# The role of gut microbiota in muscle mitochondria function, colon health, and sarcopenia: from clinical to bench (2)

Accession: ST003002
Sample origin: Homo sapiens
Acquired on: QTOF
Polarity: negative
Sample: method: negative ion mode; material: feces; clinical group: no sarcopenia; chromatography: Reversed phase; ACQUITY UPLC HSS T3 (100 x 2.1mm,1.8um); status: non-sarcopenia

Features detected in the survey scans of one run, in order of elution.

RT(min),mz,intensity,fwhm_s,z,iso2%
5.14,390.057,4.2e2,2,-,-
5.14,221.797,3.1e2,6,-,-
5.14,363.941,2.7e2,5,-,-
5.15,304.077,9.1e2,3,-,-
5.15,521.357,4.8e2,2,-,-
5.15,391.179,3.9e2,26,-,-
5.16,447.204,1.3e3,3,-,-
5.16,485.219,1.2e3,10,-,-
5.16,203.832,5.7e2,19,-,-
5.16,423.274,5.1e2,2,-,-
5.16,509.235,4.8e2,2,-,-
5.16,125.874,4.8e2,42,-,-
5.16,239.084,4.6e2,9,-,-
5.16,413.201,3.2e2,3,-,-
5.17,211.000,4.4e2,34,-,-
5.17,241.144,4.4e2,28,-,-
5.17,981.015,3.4e2,21,-,-
5.17,215.129,2.9e2,12,-,-
5.18,127.871,3.4e2,15,-,-
5.19,219.978,1.8e3,42,-,-
5.19,225.927,1.2e3,28,-,-
5.19,331.154,8.9e2,3,-,-
5.19,217.850,4.4e2,30,-,-
5.19,256.822,4.3e2,48,-,-
5.19,231.052,4.3e2,16,-,-
5.19,158.847,4.0e2,30,-,-
5.19,253.827,3.4e2,11,-,-
5.19,210.950,3.3e2,4,-,-
5.19,268.953,2.7e2,9,-,-
5.19,213.092,1.8e3,3,-,-
5.19,403.151,7.9e2,3,-,-
5.19,466.196,5.0e2,3,-,-
5.19,197.903,4.7e2,20,-,-
5.19,569.313,4.2e2,4,-,-
5.19,387.238,2.9e2,6,-,-
5.20,484.207,1.2e3,3,-,-
5.20,431.209,8.1e2,4,-,-
5.20,467.204,6.4e2,3,-,-
5.20,502.218,5.8e2,7,-,-
5.20,468.212,4.5e2,2,-,-
